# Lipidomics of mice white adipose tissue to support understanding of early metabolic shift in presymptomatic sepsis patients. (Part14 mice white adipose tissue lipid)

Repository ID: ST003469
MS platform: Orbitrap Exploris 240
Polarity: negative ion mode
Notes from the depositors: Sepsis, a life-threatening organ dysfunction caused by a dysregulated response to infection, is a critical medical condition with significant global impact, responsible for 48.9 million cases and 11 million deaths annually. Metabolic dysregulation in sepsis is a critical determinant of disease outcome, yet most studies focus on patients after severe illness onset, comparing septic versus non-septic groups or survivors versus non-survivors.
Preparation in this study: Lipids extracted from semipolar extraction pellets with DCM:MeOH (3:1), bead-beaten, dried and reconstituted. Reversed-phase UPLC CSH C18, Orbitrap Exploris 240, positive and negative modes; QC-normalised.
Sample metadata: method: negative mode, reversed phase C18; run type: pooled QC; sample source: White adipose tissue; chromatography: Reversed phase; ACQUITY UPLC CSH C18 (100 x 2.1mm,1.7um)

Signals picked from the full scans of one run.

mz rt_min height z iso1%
863.162 8.60 1.4e6 1 79
957.120 8.60 9.6e5 1 45
1117.012 8.60 6.6e5 - -
1026.165 8.60 5.6e5 - -
863.079 8.60 3.9e5 - -
772.528 8.61 8.8e5 1 54
552.499 8.61 6.2e5 1 45
1027.160 8.61 6.0e5 1 67
1025.162 8.61 4.6e5 - -
816.576 8.61 3.6e5 - -
598.505 8.62 2.4e6 1 42
588.476 8.62 9.6e5 1 42
615.495 8.63 5.3e5 1 40
722.513 8.71 5.0e5 1 45
1107.980 8.72 1.1e6 1 75
1105.982 8.72 7.9e5 1 82
1097.954 8.72 3.5e5 1 79
1024.090 8.73 3.7e5 1 92
521.082 8.76 6.7e5 1 45
937.182 8.76 5.4e5 1 83
812.582 8.76 5.3e5 1 53
1026.071 8.77 1.2e6 1 85
567.088 8.77 9.6e5 1 47
968.085 8.77 8.9e5 1 83
1018.038 8.77 6.6e5 1 78
1037.094 8.77 6.0e5 1 72
978.112 8.77 5.3e5 1 82
958.058 8.77 5.1e5 1 72
1017.040 8.77 5.1e5 - -
854.061 8.77 4.0e5 1 62
862.092 8.77 3.4e5 - -
833.189 8.79 1.3e6 1 84
801.126 8.79 6.9e5 1 71
1146.136 8.79 3.8e5 1 86
843.167 8.79 3.6e5 - -
714.508 8.80 6.4e5 1 51
1008.147 8.80 6.2e5 - -
748.528 8.80 5.7e5 1 58
896.189 8.80 5.1e5 1 82
951.167 8.80 4.0e5 1 51
947.181 8.81 1.6e6 1 80
1016.039 8.81 4.9e5 - -
852.063 8.81 4.0e5 1 69
242.943 8.81 3.6e5 - -
879.196 8.82 8.1e5 1 70
869.165 8.83 1.0e6 1 74
815.178 8.83 3.3e5 1 76
891.176 8.84 4.3e5 - -
892.176 8.84 4.2e5 - -
932.101 8.85 4.4e5 1 87
922.076 8.85 4.3e5 1 82
672.497 8.93 2.5e6 1 38
816.576 8.94 7.2e5 1 52
764.523 8.94 3.8e5 1 50
1255.999 8.96 6.6e5 1 103
984.042 8.96 4.3e5 1 64
982.043 8.96 3.8e5 1 88
1257.997 8.97 1.1e6 1 77
929.132 8.97 9.3e5 1 81
1007.146 8.97 7.6e5 - -
1009.146 8.97 5.7e5 - -
967.180 8.97 4.6e5 1 72
1148.125 8.97 3.9e5 - -
1199.120 8.97 3.4e5 - -
1150.124 8.98 3.6e5 - -
893.155 9.01 2.8e6 1 89
803.105 9.01 1.7e6 1 69
1014.089 9.01 1.5e6 1 88
995.076 9.01 1.3e6 - -
1131.134 9.01 1.1e6 - -
1268.026 9.01 1.0e6 1 72
774.325 9.01 8.3e5 1 46
1266.028 9.01 7.3e5 1 97
1247.103 9.01 5.7e5 1 109
992.072 9.01 5.2e5 1 76
784.353 9.01 3.9e5 1 48
1200.122 9.01 3.6e5 1 94
777.326 9.01 3.3e5 - -
1013.088 9.02 1.5e6 - -
235.926 9.02 4.5e5 - -
1149.126 9.02 3.8e5 - -
239.949 9.02 3.6e5 - -
1132.134 9.04 1.1e6 1 104
1016.088 9.04 8.3e5 1 60
776.322 9.04 7.8e5 - -
920.457 9.05 4.5e5 1 51
852.470 9.07 7.5e5 1 51
790.500 9.08 1.2e6 1 46
854.591 9.09 8.6e5 1 46
864.163 9.09 6.7e5 1 87
595.098 9.09 3.4e5 - -
945.182 9.10 3.1e6 1 72
889.197 9.10 1.2e6 1 86
948.180 9.10 9.4e5 - -
655.068 9.10 5.2e5 1 57
669.141 9.10 3.5e5 - -
982.116 9.10 3.5e5 1 94
202.079 9.11 1.4e6 - -
934.205 9.11 5.3e5 - -
203.087 9.11 4.7e5 - -
